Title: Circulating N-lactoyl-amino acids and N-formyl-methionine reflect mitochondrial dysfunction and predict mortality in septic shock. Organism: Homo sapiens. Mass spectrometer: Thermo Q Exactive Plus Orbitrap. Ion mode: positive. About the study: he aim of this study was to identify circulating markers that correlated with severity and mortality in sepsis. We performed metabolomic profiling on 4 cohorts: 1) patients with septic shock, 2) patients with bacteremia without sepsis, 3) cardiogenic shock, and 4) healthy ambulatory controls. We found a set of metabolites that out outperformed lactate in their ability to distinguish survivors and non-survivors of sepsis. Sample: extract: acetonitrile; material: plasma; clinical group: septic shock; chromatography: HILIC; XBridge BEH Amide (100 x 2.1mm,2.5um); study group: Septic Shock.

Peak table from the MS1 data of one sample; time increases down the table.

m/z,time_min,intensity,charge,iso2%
271.421,6.24,4.0e5,-,-
474.001,6.24,3.4e5,-,-
821.420,6.24,3.4e5,-,-
105.582,6.24,3.2e5,-,-
698.417,6.24,2.7e5,-,-
185.608,6.24,2.1e5,-,-
870.938,6.24,2.0e5,-,-
80.769,6.24,1.6e5,-,-
668.894,6.26,1.1e6,-,-
130.958,6.26,9.6e5,-,-
586.891,6.26,9.5e5,-,-
520.919,6.26,9.2e5,-,-
914.902,6.26,7.0e5,-,-
460.924,6.26,6.0e5,-,-
469.448,6.26,5.4e5,-,-
728.915,6.26,5.3e5,-,-
602.922,6.26,5.2e5,-,-
439.925,6.26,4.6e5,-,-
481.931,6.26,4.4e5,-,-
810.917,6.26,4.3e5,-,-
482.906,6.26,3.3e5,-,-
71.658,6.26,2.4e5,-,-
520.945,6.26,2.4e5,-,-
274.910,6.28,2.3e6,-,-
225.035,6.28,2.0e6,-,-
285.056,6.28,1.2e6,-,-
422.885,6.28,1.0e6,-,-
504.888,6.28,1.0e6,-,-
318.900,6.28,9.6e5,-,-
438.916,6.28,8.8e5,-,-
356.913,6.28,7.3e5,-,-
296.918,6.28,5.3e5,-,-
156.948,6.28,4.1e5,-,-
106.972,6.28,3.6e5,-,-
272.957,6.28,2.2e5,-,-
212.936,6.28,2.0e5,-,-
160.133,6.30,2.1e6,-,-
146.118,6.30,1.2e6,-,-
140.068,6.30,6.4e5,-,-
263.112,6.30,5.9e5,-,-
197.053,6.30,3.8e5,-,-
136.048,6.30,3.2e5,-,-
244.079,6.32,1.6e6,-,-
421.005,6.32,1.3e6,-,-
464.996,6.32,8.2e5,1,10
241.130,6.32,7.2e5,-,-
463.016,6.32,7.0e5,1,-
539.095,6.32,5.9e5,-,-
360.150,6.32,5.7e5,-,-
86.096,6.32,5.1e5,-,-
148.097,6.32,4.5e5,-,-
343.123,6.32,4.2e5,-,-
325.113,6.32,3.3e5,-,-
163.060,6.32,2.7e5,-,-
239.137,6.32,2.3e5,-,-
171.090,6.32,2.0e5,-,-
423.002,6.32,1.8e5,-,-
85.028,6.32,1.6e5,-,-
173.129,6.32,1.3e5,-,-
381.079,6.34,2.3e6,1,7
293.098,6.34,2.2e6,1,-
673.091,6.34,2.0e6,1,30
169.058,6.34,1.7e6,1,-
288.119,6.34,1.3e6,1,-
695.073,6.34,1.2e6,1,34
443.014,6.34,1.1e6,1,-
222.079,6.34,1.1e6,-,-
198.085,6.34,9.5e5,-,-
631.126,6.34,9.4e5,-,-
217.155,6.34,8.2e5,-,-
717.055,6.34,7.3e5,-,-
176.103,6.34,6.7e5,-,-
155.043,6.34,6.1e5,-,-
261.145,6.34,5.5e5,-,-
441.034,6.34,5.4e5,1,-
159.077,6.34,4.8e5,-,-
233.113,6.34,4.8e5,-,-
227.064,6.34,4.5e5,-,-
739.037,6.34,4.2e5,1,35
227.139,6.34,3.6e5,-,-
165.051,6.34,2.9e5,-,-
229.130,6.34,2.6e5,-,-
353.023,6.34,2.6e5,-,-
375.005,6.34,2.5e5,-,-
159.113,6.34,2.4e5,-,-
719.054,6.34,2.4e5,-,-
379.085,6.34,2.3e5,-,-
189.087,6.34,2.3e5,-,-
211.058,6.34,2.1e5,-,-
151.048,6.34,2.0e5,-,-
235.057,6.34,1.9e5,-,-
285.069,6.34,1.8e5,-,-
145.050,6.34,1.7e5,-,-
78.765,6.34,1.6e5,-,-
548.978,6.34,1.6e5,-,-
263.056,6.34,1.5e5,-,-
255.095,6.34,1.4e5,-,-
97.028,6.34,1.3e5,-,-
261.108,6.34,1.3e5,-,-
367.121,6.36,6.3e5,-,-
274.140,6.36,6.3e5,-,-
376.142,6.36,5.6e5,-,-
228.095,6.36,4.0e5,-,-
205.082,6.36,3.5e5,-,-
255.145,6.36,3.1e5,-,-
206.114,6.36,3.0e5,-,-
585.200,6.36,2.4e5,-,-
143.082,6.36,2.3e5,-,-
192.123,6.36,2.2e5,-,-
157.074,6.36,2.2e5,-,-
374.129,6.36,2.1e5,-,-
152.032,6.36,1.7e5,-,-
178.107,6.38,4.4e5,-,-
255.134,6.38,4.1e5,-,-
260.124,6.38,2.3e5,-,-
95.060,6.38,1.5e5,-,-
264.090,6.40,2.8e5,-,-
329.073,6.40,2.3e5,-,-
277.116,6.40,1.4e5,-,-
156.084,6.40,1.3e5,-,-
102.091,6.42,1.4e6,1,-
274.910,6.42,7.8e5,-,-
162.113,6.42,6.0e5,-,-
434.217,6.42,3.3e5,-,-
318.900,6.42,3.3e5,-,-
263.124,6.42,2.8e5,-,-
304.161,6.42,2.5e5,-,-
402.882,6.42,1.7e5,-,-
111.075,6.42,1.5e5,-,-
304.150,6.44,1.2e6,1,-
171.169,6.44,6.9e5,1,-
76.076,6.44,6.9e5,-,-
257.074,6.44,5.0e5,-,-
229.155,6.44,2.8e5,-,-
225.165,6.44,2.7e5,2,-
326.132,6.44,2.4e5,-,-
359.124,6.44,2.3e5,-,-
145.134,6.44,2.0e5,-,-
246.080,6.44,2.0e5,-,-
279.056,6.44,1.7e5,-,-
257.062,6.44,1.4e5,-,-
191.066,6.46,2.0e6,1,-
213.048,6.46,6.1e5,-,-
124.087,6.46,6.0e5,1,-
349.111,6.46,4.8e5,-,-
194.033,6.46,2.5e5,-,-
235.030,6.46,2.3e5,-,-
232.129,6.46,2.2e5,-,-
371.187,6.46,2.1e5,-,-
245.113,6.46,2.0e5,-,-
275.100,6.46,2.0e5,-,-
637.297,6.46,1.9e5,1,-
266.124,6.46,1.8e5,-,-
697.228,6.46,1.7e5,-,-
675.246,6.46,1.5e5,1,-
257.012,6.46,1.4e5,-,-
337.153,6.46,1.4e5,-,-
288.106,6.46,1.3e5,-,-
188.176,6.46,1.3e5,-,-
393.120,6.48,9.5e5,-,-
259.140,6.48,3.7e5,-,-
527.159,6.48,3.3e5,-,-
281.122,6.48,2.9e5,-,-
244.141,6.48,1.3e5,-,-
392.116,6.48,1.3e5,-,-
371.223,6.50,7.9e5,-,-
246.924,6.50,2.5e5,-,-
244.130,6.50,1.7e5,-,-
145.097,6.50,1.4e5,-,-
276.119,6.52,2.3e6,1,-
365.203,6.52,2.2e6,1,-
164.921,6.52,2.1e6,-,-
298.053,6.52,1.5e6,1,8
346.020,6.52,6.3e5,-,-
102.055,6.52,5.8e5,-,-
320.035,6.52,3.0e5,-,-
270.101,6.52,3.0e5,-,-
456.999,6.52,2.6e5,-,-
88.039,6.52,1.4e5,-,-
462.176,6.52,1.3e5,-,-
372.190,6.54,1.6e6,-,-
382.837,6.54,9.4e5,-,-
257.933,6.54,7.1e5,-,-
183.965,6.54,6.8e5,-,-
435.017,6.54,4.6e5,1,-
240.906,6.54,4.3e5,-,-
263.088,6.54,4.1e5,-,-
144.934,6.54,3.0e5,-,-
118.123,6.54,2.3e5,-,-
144.982,6.54,2.2e5,-,-
120.957,6.54,1.8e5,-,-
179.010,6.54,1.7e5,-,-
252.108,6.54,1.3e5,-,-
236.124,6.54,1.2e5,-,-
137.983,6.56,2.1e6,-,-
132.066,6.56,1.7e6,-,-
274.092,6.56,1.2e6,1,-
292.103,6.56,1.1e6,-,-
238.092,6.56,9.2e5,1,-
454.156,6.56,5.6e5,1,-
